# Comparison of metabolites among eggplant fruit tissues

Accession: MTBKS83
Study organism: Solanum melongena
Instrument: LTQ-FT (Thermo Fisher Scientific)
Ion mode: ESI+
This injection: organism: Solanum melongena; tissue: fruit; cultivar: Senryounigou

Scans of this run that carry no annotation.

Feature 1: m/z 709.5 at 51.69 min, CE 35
```
317.3=6%
595.6=81%
596.6=81%
597.5=100%
598.5=18%
```

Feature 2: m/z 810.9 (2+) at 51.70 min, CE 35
```
666.1=19%
680.1=49%
681.1=16%
722.6=16%
727.6=7%
736.6=100%
737.7=18%
787.9=8%
788.6=8%
793.1=6%
994.5=5%
1065.5=8%
1164.6=20%
1165.6=10%
1221.7=6%
1222.7=10%
```

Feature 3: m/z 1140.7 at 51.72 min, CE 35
```
1010.7=5%
1081.6=100%
1082.7=63%
1083.7=23%
1084.6=6%
1121.7=38%
1122.7=25%
1123.7=9%
```

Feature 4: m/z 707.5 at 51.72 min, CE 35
```
595.5=100%
596.5=24%
```

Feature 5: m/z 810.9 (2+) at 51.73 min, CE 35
```
308.4=6%
666.0=27%
666.8=7%
667.6=5%
679.8=61%
680.5=60%
681.6=7%
722.6=26%
727.7=6%
728.6=6%
736.4=100%
737.0=94%
738.0=8%
788.1=21%
789.1=5%
793.2=10%
794.0=8%
994.5=8%
995.4=5%
1065.6=15%
1066.6=8%
1164.6=28%
1165.6=12%
1166.7=8%
1221.6=16%
1222.8=7%
```

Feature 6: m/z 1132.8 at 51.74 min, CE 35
```
1101.5=100%
1102.5=5%
```

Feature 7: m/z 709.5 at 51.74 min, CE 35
```
595.5=73%
596.6=78%
597.5=100%
598.5=19%
```

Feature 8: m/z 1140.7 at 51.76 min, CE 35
```
1010.6=4%
1053.6=4%
1081.6=100%
1082.7=51%
1083.7=15%
1084.7=6%
1121.7=35%
1122.7=23%
1123.7=10%
```

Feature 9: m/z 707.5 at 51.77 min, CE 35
```
595.5=100%
596.7=19%
```

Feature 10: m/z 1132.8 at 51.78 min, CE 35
```
892.3=5%
1101.4=100%
1102.6=5%
```

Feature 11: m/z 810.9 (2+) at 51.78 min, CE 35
```
666.1=15%
667.2=5%
680.1=61%
681.1=9%
722.6=18%
727.6=6%
736.6=100%
737.6=21%
787.8=8%
788.5=11%
793.0=4%
793.9=7%
994.4=4%
1065.5=9%
1066.6=7%
1164.6=17%
1165.7=9%
1221.6=9%
```

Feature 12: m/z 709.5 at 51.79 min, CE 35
```
317.2=5%
595.5=70%
596.5=63%
597.5=100%
598.6=18%
```

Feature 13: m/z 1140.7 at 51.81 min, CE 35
```
1081.6=100%
1082.7=60%
1083.7=22%
1084.6=7%
1121.7=36%
1122.6=19%
1123.6=8%
```

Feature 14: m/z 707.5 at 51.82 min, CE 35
```
317.3=4%
595.5=100%
596.5=21%
```

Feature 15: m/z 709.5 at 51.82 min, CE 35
```
595.5=85%
596.5=73%
597.5=100%
598.6=21%
```

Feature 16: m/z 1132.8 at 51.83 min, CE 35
```
1101.4=100%
1102.5=8%
```

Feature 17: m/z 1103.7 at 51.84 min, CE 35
```
485.4=11%
486.3=11%
504.2=4%
598.3=6%
607.4=12%
608.3=5%
632.5=6%
647.3=21%
648.4=8%
665.3=100%
666.3=36%
667.4=8%
745.4=6%
859.5=4%
892.4=12%
893.5=5%
1043.4=35%
1044.5=23%
1045.6=5%
1083.6=19%
1084.7=17%
1085.8=5%
```

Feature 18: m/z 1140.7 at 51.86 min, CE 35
```
1010.8=4%
1081.6=100%
1082.6=55%
1083.6=25%
1084.8=5%
1121.7=38%
1122.6=24%
1123.6=9%
```

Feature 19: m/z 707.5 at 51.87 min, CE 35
```
595.5=100%
596.5=28%
```

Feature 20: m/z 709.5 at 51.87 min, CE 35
```
317.3=4%
595.5=73%
596.5=61%
597.5=100%
598.5=21%
```

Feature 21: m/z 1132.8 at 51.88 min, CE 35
```
1101.4=100%
1102.6=4%
```

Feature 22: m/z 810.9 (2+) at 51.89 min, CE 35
```
308.3=7%
665.8=20%
666.6=11%
679.8=52%
680.6=55%
681.6=5%
714.2=4%
722.4=17%
723.1=15%
724.1=6%
727.8=9%
736.3=99%
737.1=100%
738.1=7%
788.0=18%
789.0=5%
793.4=9%
794.2=7%
994.6=7%
995.5=6%
1065.5=15%
1066.6=4%
1164.6=34%
1165.7=18%
1166.5=4%
1221.6=16%
1222.6=10%
1223.7=5%
```

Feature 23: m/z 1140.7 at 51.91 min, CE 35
```
1010.6=4%
1053.6=5%
1081.6=100%
1082.6=55%
1083.7=20%
1084.7=6%
1121.6=38%
1122.6=21%
1123.7=7%
```

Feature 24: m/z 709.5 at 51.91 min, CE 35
```
317.4=5%
595.6=59%
596.5=53%
597.5=100%
598.5=21%
```

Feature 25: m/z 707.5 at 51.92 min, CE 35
```
539.9=4%
577.5=4%
595.5=100%
596.5=23%
```

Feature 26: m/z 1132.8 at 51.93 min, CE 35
```
1101.5=100%
1102.4=5%
```

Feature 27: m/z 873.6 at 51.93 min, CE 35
```
533.4=54%
534.4=20%
535.4=4%
592.4=17%
593.4=100%
594.3=36%
595.3=9%
```

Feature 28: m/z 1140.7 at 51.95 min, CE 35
```
1010.5=5%
1081.6=100%
1082.6=51%
1083.6=23%
1084.8=5%
1121.7=31%
1122.7=22%
1123.7=9%
```

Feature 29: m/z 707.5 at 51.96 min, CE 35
```
595.5=100%
596.6=24%
```

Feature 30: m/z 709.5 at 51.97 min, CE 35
```
317.4=6%
595.5=70%
596.5=57%
597.5=100%
598.6=25%
```

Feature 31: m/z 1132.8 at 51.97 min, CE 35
```
1101.5=100%
1102.5=10%
```

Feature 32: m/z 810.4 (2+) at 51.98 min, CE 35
```
456.3=4%
538.3=4%
666.0=23%
671.4=8%
679.8=62%
680.6=73%
681.4=4%
722.7=33%
723.7=6%
727.7=7%
728.5=8%
736.4=100%
737.2=82%
738.1=7%
788.1=22%
793.3=11%
794.0=10%
994.5=7%
995.6=4%
1065.6=15%
1066.6=11%
1067.3=4%
1164.6=39%
1165.6=16%
1166.5=8%
1221.6=17%
1222.7=12%
1223.7=5%
```

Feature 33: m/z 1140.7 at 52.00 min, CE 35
```
1081.7=100%
1082.7=60%
1083.6=22%
1084.7=7%
1121.6=38%
1122.6=22%
1123.7=6%
```

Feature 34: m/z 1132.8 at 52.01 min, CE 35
```
665.3=4%
1101.4=100%
1102.1=6%
```

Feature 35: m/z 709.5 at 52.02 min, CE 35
```
595.5=64%
596.6=54%
597.5=100%
598.4=25%
```

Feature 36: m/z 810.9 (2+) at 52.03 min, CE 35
```
666.0=28%
667.2=5%
671.4=4%
680.1=87%
681.0=20%
722.7=18%
723.5=6%
727.7=11%
728.5=5%
736.5=100%
737.1=75%
738.0=6%
788.2=24%
789.1=5%
793.0=8%
793.7=7%
994.4=5%
1065.5=15%
1066.4=7%
1164.6=36%
1165.6=19%
1166.7=7%
1221.6=11%
1222.6=5%
```

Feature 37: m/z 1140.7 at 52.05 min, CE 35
```
1081.6=100%
1082.7=58%
1083.7=22%
1084.6=6%
1121.7=43%
1122.7=24%
1123.7=8%
```

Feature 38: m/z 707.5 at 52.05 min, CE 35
```
595.5=100%
596.5=20%
```

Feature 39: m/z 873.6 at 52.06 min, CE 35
```
533.3=57%
534.4=21%
592.3=20%
593.4=100%
594.4=39%
595.4=10%
```

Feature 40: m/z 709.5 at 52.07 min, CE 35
```
595.5=56%
596.5=52%
597.5=100%
598.5=22%
```

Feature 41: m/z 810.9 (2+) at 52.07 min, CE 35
```
666.0=17%
667.0=4%
680.1=55%
681.1=14%
722.6=11%
723.7=4%
728.3=6%
736.6=100%
737.5=16%
787.9=15%
788.5=5%
793.2=11%
794.1=5%
994.5=6%
1065.5=7%
1066.8=4%
1164.6=15%
1165.6=12%
1166.8=4%
1221.6=5%
1222.6=7%
```

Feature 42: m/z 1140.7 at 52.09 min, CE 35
```
1010.6=5%
1081.7=100%
1082.7=49%
1083.6=20%
1084.8=6%
1121.6=38%
1122.7=21%
1123.6=9%
```

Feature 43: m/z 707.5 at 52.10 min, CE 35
```
595.5=100%
596.5=20%
```

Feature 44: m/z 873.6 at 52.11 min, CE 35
```
533.4=60%
534.3=23%
535.4=4%
592.5=25%
593.4=100%
594.4=38%
595.3=8%
```

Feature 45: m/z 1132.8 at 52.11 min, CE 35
```
1101.4=100%
```

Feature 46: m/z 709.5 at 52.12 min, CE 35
```
317.4=4%
595.5=69%
596.5=61%
597.5=100%
598.6=22%
```

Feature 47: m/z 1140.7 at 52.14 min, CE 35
```
1010.6=4%
1081.6=100%
1082.7=61%
1083.7=24%
1084.7=4%
1121.6=40%
1122.7=21%
1123.6=6%
```

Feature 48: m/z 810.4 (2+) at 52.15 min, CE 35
```
665.8=10%
666.6=15%
680.1=60%
681.1=16%
722.7=15%
723.7=4%
736.6=100%
737.5=16%
787.9=15%
788.6=12%
793.1=8%
794.3=6%
994.5=6%
1065.5=8%
1066.6=10%
1164.5=23%
1165.6=13%
1221.6=13%
```

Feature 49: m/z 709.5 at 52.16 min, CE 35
```
595.5=62%
596.5=65%
597.5=100%
598.6=30%
```

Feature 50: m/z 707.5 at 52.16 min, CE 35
```
595.5=100%
596.4=16%
```

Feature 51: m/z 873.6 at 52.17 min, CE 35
```
533.3=61%
534.4=25%
535.3=4%
592.5=25%
593.4=100%
594.3=38%
595.3=8%
```
